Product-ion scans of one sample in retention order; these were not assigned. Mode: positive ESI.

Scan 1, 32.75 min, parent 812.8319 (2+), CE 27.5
- (158.964, 32)
- (174.938, 15)
- (226.952, 100)
- (242.926, 49)
- (362.927, 49)
- (378.901, 14)
- (430.914, 57)
- (446.889, 14)
- (498.901, 15)
- (566.891, 10)

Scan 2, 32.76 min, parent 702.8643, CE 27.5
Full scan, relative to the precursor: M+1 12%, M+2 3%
- (90.977, 13)
- (158.964, 22)
- (226.952, 100)
- (362.927, 6)

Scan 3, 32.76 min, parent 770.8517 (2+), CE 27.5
- (158.964, 12)
- (226.952, 100)
- (294.939, 7)
- (362.927, 29)
- (430.915, 12)

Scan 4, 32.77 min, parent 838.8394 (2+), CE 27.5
- (158.964, 12)
- (226.952, 100)
- (294.939, 11)
- (362.927, 48)
- (430.915, 30)
- (498.903, 4)

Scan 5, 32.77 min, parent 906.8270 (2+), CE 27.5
- (158.964, 12)
- (226.952, 100)
- (294.940, 10)
- (362.927, 55)
- (430.915, 42)
- (498.902, 6)
- (566.890, 4)

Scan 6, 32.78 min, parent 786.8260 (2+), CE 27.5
- (158.964, 7)
- (174.938, 11)
- (226.952, 43)
- (242.926, 100)
- (310.914, 7)
- (362.927, 17)
- (378.901, 20)
- (430.915, 10)
- (446.889, 6)

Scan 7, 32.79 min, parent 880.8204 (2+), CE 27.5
- (158.964, 22)
- (174.938, 14)
- (226.952, 100)
- (242.926, 47)
- (362.927, 39)
- (378.902, 14)
- (430.914, 51)
- (446.889, 17)
- (498.903, 14)
- (566.891, 14)

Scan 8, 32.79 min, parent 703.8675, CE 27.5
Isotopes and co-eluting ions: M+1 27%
- (89.061, 6)
- (90.977, 24)
- (97.008, 41)
- (158.964, 28)
- (226.952, 100)
- (227.955, 40)
- (229.063, 10)
- (345.118, 5)
- (576.789, 6)
- (621.836, 6)

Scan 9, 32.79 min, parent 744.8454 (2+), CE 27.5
- (158.964, 23)
- (174.938, 12)
- (200.952, 9)
- (226.952, 100)
- (242.926, 32)
- (362.926, 29)
- (378.900, 12)
- (430.914, 34)
- (446.888, 13)
- (498.903, 8)

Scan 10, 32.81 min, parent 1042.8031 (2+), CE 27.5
- (158.964, 15)
- (226.952, 100)
- (294.939, 15)
- (362.927, 98)
- (430.915, 100)
- (498.902, 20)
- (566.890, 13)
- (634.880, 4)
- (702.866, 5)

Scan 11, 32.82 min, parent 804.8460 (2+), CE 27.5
- (158.964, 29)
- (226.952, 100)
- (242.925, 4)
- (294.940, 6)
- (362.927, 42)
- (430.915, 38)
- (464.921, 5)
- (498.903, 11)
- (566.891, 10)
- (634.876, 3)

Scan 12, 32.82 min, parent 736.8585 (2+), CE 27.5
- (158.964, 32)
- (226.952, 100)
- (228.659, 4)
- (228.670, 5)
- (294.939, 8)
- (362.927, 41)
- (430.914, 26)
- (464.918, 3)
- (498.902, 10)
- (566.886, 4)

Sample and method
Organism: Homo sapiens
Mass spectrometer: Thermo Q Exactive Orbitrap
Extract: hexane phase
Material: Adipocyte spheroids
Method: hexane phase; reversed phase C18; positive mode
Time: day 19
Treatment: adipogenic differentiation cocktail
Strain: TERT-hWA
Title: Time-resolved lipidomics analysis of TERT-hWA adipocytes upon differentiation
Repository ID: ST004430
